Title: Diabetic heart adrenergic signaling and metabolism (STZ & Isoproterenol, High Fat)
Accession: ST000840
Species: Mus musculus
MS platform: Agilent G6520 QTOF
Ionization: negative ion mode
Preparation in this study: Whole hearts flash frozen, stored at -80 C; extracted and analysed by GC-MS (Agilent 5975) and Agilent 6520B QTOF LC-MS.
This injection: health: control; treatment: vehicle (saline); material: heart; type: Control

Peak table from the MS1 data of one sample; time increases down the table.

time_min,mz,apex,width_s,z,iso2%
20.48,374.829,4.4e3,36,-,-
20.48,338.869,1.7e3,53,-,-
20.49,450.814,1.5e3,42,-,-
20.51,315.865,1.3e3,25,-,-
20.51,531.248,8.4e2,46,-,-
20.53,392.840,1.5e3,33,-,-
20.53,260.895,1.2e3,30,-,-
20.53,220.885,8.9e2,28,-,-
20.53,291.013,8.7e2,28,-,-
20.54,178.874,1.3e3,12,-,-
20.54,200.934,1.1e3,42,-,-
20.54,375.828,8.6e2,33,-,-
20.56,316.859,1.3e3,11,-,-
20.56,214.877,1.2e3,18,-,-
20.56,298.859,9.1e2,16,-,-
20.56,505.236,8.5e2,26,-,-
20.57,274.864,1.4e3,8,-,-
20.57,476.807,1.3e3,20,-,-
20.61,291.064,1.5e3,19,-,-
20.61,315.868,8.9e2,14,-,-
20.64,235.900,1.8e3,32,-,-
20.64,316.862,1.2e3,12,-,-
20.66,274.865,1.5e3,12,-,-
20.66,276.878,1.5e3,11,-,-
20.66,253.906,8.5e2,14,-,-
20.66,326.971,8.1e2,12,-,-
20.69,158.927,9.2e2,9,-,-
20.69,489.252,8.5e2,26,-,-
20.71,372.839,3.8e3,30,-,-
20.71,390.849,2.8e3,25,-,-
20.71,398.833,1.1e3,42,-,-
20.72,396.841,1.0e3,15,-,-
20.72,138.925,9.5e2,14,-,-
20.74,373.837,1.2e3,22,-,-
20.74,178.953,8.7e2,21,-,-
20.76,432.804,2.0e3,25,-,-
20.77,330.880,2.6e3,22,-,-
20.77,152.918,1.1e3,31,-,-
20.79,198.937,1.6e3,14,-,-
20.81,295.865,1.2e3,21,-,-
20.81,260.900,1.0e3,34,-,-
20.81,259.904,9.5e2,14,-,-
20.82,262.990,3.3e3,35,1,-
20.82,384.948,1.4e3,15,-,-
20.84,350.841,9.0e2,23,-,-
20.87,306.060,3.7e3,37,-,-
20.87,487.259,1.2e3,30,-,-
20.89,332.842,8.3e2,17,-,-
20.91,196.898,1.3e3,8,-,-
20.91,332.847,9.3e2,15,-,-
20.96,116.945,1.3e3,18,-,-
20.96,307.064,9.6e2,15,-,-
20.96,447.254,8.1e2,63,-,-
21.02,463.248,8.4e2,6,-,-
21.04,156.933,1.3e3,24,-,-
21.04,449.271,9.1e2,48,-,-
21.04,112.929,8.2e2,20,-,-
21.04,370.849,7.9e2,23,-,-
21.07,487.261,1.3e3,41,-,-
21.07,257.910,1.2e3,28,-,-
21.07,155.937,9.1e2,43,-,-
21.12,288.896,3.8e3,21,-,-
21.12,210.919,2.3e3,27,-,-
21.12,335.885,9.3e2,28,-,-
21.14,310.886,2.6e3,24,-,-
21.14,1121.980,8.2e2,33,-,-
21.16,292.876,3.8e3,26,-,-
21.16,233.911,3.8e3,25,-,-
21.16,476.071,1.3e3,10,-,-
21.16,294.875,8.8e2,9,-,-
21.16,293.875,8.1e2,19,-,-
21.17,136.927,2.9e3,37,-,-
21.17,364.872,2.0e3,23,1,54
21.17,312.890,1.4e3,17,1,-
21.17,138.930,9.0e2,29,-,-
21.19,259.907,9.1e2,29,-,-
21.20,214.902,2.0e3,29,-,-
21.22,461.252,1.3e3,24,-,-
21.22,268.886,8.5e2,22,-,-
21.24,122.959,1.4e3,36,-,-
21.25,509.070,2.4e3,9,-,-
21.25,358.107,1.3e3,10,-,-
21.25,489.255,8.9e2,29,-,-
21.27,247.041,1.4e3,12,-,-
21.27,344.092,9.9e2,9,-,-
21.27,261.059,8.0e2,22,-,-
21.29,384.014,4.4e3,8,-,-
21.30,350.844,3.6e3,9,1,27
21.30,196.893,3.1e3,11,-,-
21.30,440.008,1.3e3,9,-,-
21.30,419.988,1.2e3,7,-,-
21.32,116.922,4.4e3,7,-,-
21.32,273.868,3.5e3,7,-,-
21.32,136.882,2.4e3,8,-,-
21.32,399.987,1.1e3,8,-,-
21.34,466.975,2.0e3,6,-,-
21.34,192.901,1.5e3,10,-,-
21.34,159.883,1.4e3,10,-,-
21.35,747.295,2.4e3,8,1,15
21.35,732.048,1.7e3,10,-,-
21.39,371.008,1.3e3,22,-,-
21.40,390.986,2.4e3,30,-,-
21.40,267.059,1.6e3,26,-,-
21.40,482.950,8.6e2,27,-,-
21.42,504.969,3.5e3,18,1,-
21.42,755.008,3.4e3,22,-,-
21.42,581.947,1.8e3,20,-,-
21.42,740.021,1.1e3,18,-,-
21.42,291.069,8.4e2,13,-,-
21.44,426.979,3.1e3,16,-,-
21.44,407.986,2.4e3,20,-,-
21.44,734.016,1.5e3,22,1,-
21.45,1065.076,4.1e3,18,1,24
21.45,719.029,2.2e3,17,-,-
21.45,658.924,1.8e3,15,1,27
21.45,703.045,1.4e3,21,1,-
21.45,388.977,9.7e2,21,-,-
21.45,462.943,9.3e2,10,-,-
21.45,1103.031,9.2e2,19,-,-
21.45,606.943,7.9e2,13,-,-
21.47,466.969,2.5e3,16,1,-
21.47,262.991,2.5e3,24,-,-
21.47,96.962,1.7e3,22,-,-
21.47,150.970,1.7e3,23,-,-
21.47,1087.057,1.5e3,20,1,-
21.47,737.014,9.0e2,18,1,-
21.49,739.021,3.5e3,23,-,-
21.49,420.949,1.4e3,27,-,-
21.49,422.942,8.3e2,14,-,-
21.50,640.914,1.7e3,16,1,-
21.50,484.961,1.7e3,16,1,33
21.50,432.985,1.2e3,29,-,-
21.50,582.946,1.1e3,19,-,-
21.50,408.985,1.0e3,19,-,-
21.50,176.034,8.1e2,19,-,-
21.52,577.034,2.9e3,17,1,-
21.52,192.979,1.6e3,17,-,-
21.52,138.971,1.4e3,30,-,-
21.52,588.932,1.3e3,15,1,-
21.54,450.994,3.6e3,27,1,-
21.54,510.959,2.0e3,23,-,-
21.55,1081.051,1.6e3,19,-,-
21.55,528.968,1.3e3,29,1,-
21.55,756.011,1.1e3,21,-,-
21.59,442.933,1.3e3,28,-,-
21.59,373.017,1.1e3,12,-,-
21.59,776.993,1.1e3,23,-,-
21.64,524.922,1.8e3,12,1,-
21.65,178.876,2.4e3,8,-,-
21.65,386.984,8.5e2,17,-,-
21.65,310.975,8.2e2,6,-,-
21.67,192.900,2.9e3,12,-,-
21.67,270.874,1.8e3,10,-,-
21.67,178.880,1.7e3,11,-,-
21.67,428.820,1.4e3,13,-,-
21.67,114.924,9.1e2,9,-,-
21.67,174.891,8.8e2,10,-,-
21.67,257.912,8.5e2,11,-,-
21.67,137.883,8.0e2,10,-,-
21.69,274.868,4.1e3,13,-,-
21.69,177.884,2.5e3,11,-,-
21.69,135.885,2.2e3,8,-,-
21.69,192.976,1.3e3,10,-,-
21.70,159.882,2.3e3,14,-,-
21.70,117.921,1.3e3,11,-,-
21.70,156.934,1.0e3,11,-,-
21.70,275.866,8.1e2,13,-,-
21.72,332.836,8.9e2,10,-,-
21.77,262.993,1.3e3,12,-,-
21.80,303.069,2.4e3,7,-,-
21.80,461.252,1.1e3,52,-,-
21.80,637.090,1.1e3,6,-,-
21.80,959.940,8.8e2,67,-,-
21.82,168.020,2.3e3,8,-,-
21.82,96.002,1.7e3,7,-,-
21.82,123.999,1.2e3,18,-,-
21.82,285.058,1.1e3,8,-,-
21.82,389.053,1.1e3,8,-,-
21.83,132.021,2.9e3,8,-,-
21.83,325.092,1.5e3,8,-,-
21.83,311.031,1.1e3,7,-,-
21.83,114.995,1.1e3,7,-,-
21.83,427.025,9.4e2,5,-,-
21.83,646.092,8.0e2,8,-,-
21.85,155.036,3.7e3,8,-,-
21.85,588.122,2.6e3,7,1,-
21.85,202.024,1.8e3,8,-,-
21.85,397.981,1.5e3,5,1,-
21.85,279.995,1.4e3,9,-,-
21.85,227.054,1.0e3,7,-,-
21.87,684.112,2.0e3,10,1,-
21.87,283.249,1.4e3,39,-,-
21.87,357.070,1.2e3,23,-,-
21.87,422.071,8.7e2,9,-,-
21.90,513.969,1.7e3,9,-,-
21.93,255.220,2.2e3,8,-,-
21.95,138.931,1.2e3,35,-,-
21.95,260.905,8.8e2,40,-,-
22.00,288.897,3.0e3,9,-,-
22.00,189.029,8.4e2,7,-,-
22.05,288.894,3.7e3,16,-,-
22.05,665.041,1.2e3,11,-,-
22.08,352.841,9.1e2,18,-,-
22.10,338.877,7.8e2,20,-,-
22.13,287.898,1.1e3,21,-,-
22.13,332.842,7.8e2,24,-,-
22.15,364.872,1.9e3,18,-,-
22.17,366.871,1.1e3,21,-,-
22.17,308.996,1.0e3,8,-,-
22.18,386.969,1.7e3,10,-,-
22.18,579.001,1.6e3,8,1,-
22.18,125.015,9.2e2,10,-,-
22.18,260.903,8.1e2,17,-,-
22.23,198.942,2.3e3,374,-,-
22.25,377.975,3.7e3,13,-,-
22.25,959.937,8.4e2,156,-,-
22.27,300.001,2.4e3,11,-,-
22.27,116.060,1.7e3,14,-,-
22.27,196.025,1.4e3,10,-,-
22.27,85.022,1.3e3,9,-,-
22.28,293.982,3.5e3,10,-,-
22.28,379.971,2.0e3,6,-,-
22.28,134.027,1.8e3,9,-,-
22.28,87.002,8.3e2,9,-,-
22.30,456.947,2.7e3,13,1,-
22.30,129.011,2.6e3,11,-,-
22.30,417.077,1.4e3,10,-,-
22.30,199.032,1.1e3,8,-,-
22.30,425.073,9.1e2,14,-,-
22.30,179.018,8.6e2,11,-,-
22.30,528.903,8.0e2,16,-,-
22.32,450.927,3.7e3,13,1,18
22.32,411.058,1.8e3,11,1,-
22.32,449.935,1.1e3,12,-,-
22.32,147.020,1.0e3,12,-,-
22.32,1039.997,8.3e2,193,-,-
22.33,742.040,2.1e3,10,1,-
22.33,619.993,1.5e3,10,1,-
22.35,330.899,8.6e2,28,-,-
22.37,138.931,9.4e2,29,-,-
22.40,487.260,1.1e3,76,-,-
22.45,156.935,1.1e3,42,-,-
22.48,474.821,8.9e2,25,-,-
22.50,294.874,9.2e2,26,-,-
22.53,176.885,9.5e2,20,-,-
22.55,338.879,1.2e3,112,-,-
22.58,272.868,2.7e3,259,-,-
22.58,287.899,1.4e3,9,-,-
22.58,196.962,1.1e3,9,-,-
22.60,230.901,8.4e2,16,-,-
22.65,196.893,1.8e3,203,-,-
22.65,337.882,1.2e3,65,-,-
22.66,194.897,3.5e3,34,-,-
22.70,168.979,1.4e3,8,-,-
22.73,287.896,1.5e3,97,-,-
22.76,965.964,1.7e3,736,1,-
22.76,311.890,8.9e2,36,-,-
22.86,122.959,1.6e3,295,-,-
22.86,407.261,1.2e3,37,-,-
22.86,397.846,7.9e2,66,-,-
22.88,370.850,1.0e3,31,-,-
22.90,332.840,1.1e3,16,-,-
22.91,194.902,2.4e3,11,-,-
22.91,372.956,8.5e2,14,-,-
22.93,314.890,9.5e2,59,-,-
22.93,338.876,8.7e2,13,-,-
22.95,364.871,2.1e3,51,-,-
22.95,293.874,1.1e3,7,-,-
22.96,256.220,8.8e2,22,-,-
22.98,138.930,1.0e3,74,-,-
23.01,228.999,2.0e3,45,-,-
23.03,330.897,8.7e2,21,-,-
23.08,174.944,1.9e3,107,-,-
23.10,150.961,1.1e3,7,-,-
23.10,395.848,7.9e2,54,-,-
23.11,168.971,3.6e3,7,-,-
23.11,324.920,2.7e3,8,-,-
23.11,78.953,1.5e3,8,-,-
23.11,246.945,1.0e3,6,-,-
23.11,352.841,8.6e2,22,-,-
23.11,276.916,8.6e2,20,-,-
23.13,402.895,1.5e3,10,-,-
23.16,156.931,1.5e3,7,-,-
23.19,474.821,8.6e2,48,-,-
23.26,364.872,2.2e3,82,-,-
23.29,370.851,1.2e3,23,-,-
23.29,314.887,1.1e3,39,-,-
23.33,337.882,1.4e3,56,-,-
23.33,294.873,9.6e2,73,-,-
23.38,156.935,1.5e3,127,-,-
23.38,116.949,1.5e3,52,-,-
23.39,194.893,2.1e3,10,1,-
23.39,418.088,1.3e3,11,-,-
23.39,230.902,8.2e2,36,-,-
23.43,398.842,8.1e2,14,-,-
23.44,312.891,2.3e3,96,1,-
23.44,440.852,1.1e3,101,-,-
23.48,1121.979,9.1e2,114,-,-
23.51,938.958,8.0e2,45,-,-
23.54,293.876,9.2e2,27,-,-
23.54,433.272,8.0e2,13,-,-
23.56,194.903,2.4e3,11,-,-
23.56,370.848,9.8e2,10,-,-
23.56,380.885,7.9e2,30,-,-
23.59,174.942,1.6e3,6,-,-
23.64,318.871,8.0e2,20,-,-
23.69,330.900,8.0e2,13,-,-
23.71,116.947,1.3e3,9,-,-
23.74,338.876,1.1e3,7,-,-
23.74,276.919,8.5e2,13,-,-
23.76,332.842,8.5e2,29,-,-
23.79,194.923,1.5e3,7,-,-
23.79,330.895,9.2e2,12,-,-
23.81,398.991,1.1e3,12,-,-
23.81,230.903,8.5e2,44,-,-
23.82,214.901,2.4e3,127,-,-
23.82,194.894,2.2e3,7,-,-
23.82,397.845,1.0e3,70,-,-
23.86,116.951,1.5e3,16,-,-
23.91,262.991,2.8e3,30,-,-
23.91,306.060,1.8e3,88,-,-
23.91,463.952,1.7e3,15,-,-
23.91,503.974,1.6e3,12,-,-
23.91,534.784,1.0e3,21,-,-
23.91,372.953,9.9e2,34,-,-
23.91,346.039,9.7e2,12,-,-
23.91,314.887,9.1e2,10,-,-
23.92,228.998,1.6e3,38,-,-
23.92,463.956,1.5e3,13,-,-
23.92,474.822,1.4e3,32,-,-
23.92,368.985,9.5e2,10,-,-
23.92,456.811,8.8e2,41,1,-
23.92,395.847,8.2e2,46,-,-
23.99,191.007,9.8e2,22,-,-
24.01,116.951,1.6e3,20,-,-
24.06,283.249,1.4e3,236,-,-
24.07,338.970,1.9e3,8,-,-
24.07,395.851,8.7e2,17,-,-
24.07,176.033,8.5e2,69,-,-
24.09,257.910,2.1e3,168,-,-
24.09,344.990,1.6e3,11,-,-
24.09,311.891,1.0e3,96,-,-
24.09,134.886,8.4e2,34,-,-
24.09,332.840,8.2e2,19,-,-
24.12,330.901,9.1e2,7,-,-
24.14,370.851,9.9e2,35,-,-
24.16,294.872,1.1e3,37,-,-
24.21,350.842,1.1e3,115,-,-
24.22,338.879,1.2e3,36,-,-
24.22,176.032,9.3e2,18,-,-
24.24,330.900,1.0e3,8,-,-
24.27,440.856,1.1e3,8,-,-
24.34,262.992,1.5e3,7,-,-
24.39,293.875,1.1e3,29,-,-
24.47,352.841,1.2e3,101,-,-
24.47,330.890,9.2e2,14,-,-
24.50,290.482,2.5e3,11,2,-
24.50,299.485,1.4e3,10,2,-
24.50,599.983,8.1e2,12,-,-
24.52,260.500,3.7e3,11,2,-
24.52,338.474,1.8e3,13,2,-
24.52,499.999,1.5e3,12,1,-
24.52,269.505,1.3e3,11,-,-
24.52,312.484,9.4e2,12,-,-
24.52,412.806,7.9e2,32,-,-
24.54,208.523,3.6e3,12,-,-
24.54,134.038,3.0e3,12,-,-
24.54,522.009,2.6e3,10,1,-
24.54,346.040,2.0e3,13,-,-
24.54,172.514,1.9e3,10,-,-
24.54,485.029,1.6e3,8,-,-
24.54,370.851,1.2e3,35,-,-
24.54,266.074,1.1e3,12,-,-
24.55,206.055,1.6e3,10,-,-
24.55,293.875,1.4e3,46,-,-
24.55,330.898,1.0e3,27,-,-
24.55,581.971,9.5e2,9,-,-
24.55,397.849,9.3e2,12,-,-
24.55,377.462,8.7e2,10,-,-
24.55,230.901,8.0e2,9,-,-
24.57,308.993,2.9e3,12,2,-
24.57,382.082,1.5e3,12,-,-
24.57,251.495,8.2e2,11,-,-
24.59,116.949,1.4e3,19,-,-
24.60,155.936,1.6e3,183,-,-
24.60,294.874,1.4e3,29,-,-
24.62,116.952,1.6e3,12,-,-
24.62,318.869,1.0e3,69,-,-
24.62,380.887,9.0e2,48,-,-
24.65,314.887,9.3e2,31,-,-
24.67,176.034,9.6e2,28,-,-
24.69,1039.998,7.9e2,112,-,-
24.75,191.010,9.0e2,5,-,-
24.79,397.845,9.2e2,31,-,-
24.82,366.869,1.0e3,13,-,-
24.85,176.914,9.8e2,12,-,-
24.87,260.905,1.4e3,247,-,-
24.89,276.916,9.1e2,12,-,-
24.92,440.851,1.2e3,47,1,56
24.94,194.895,2.0e3,13,-,-
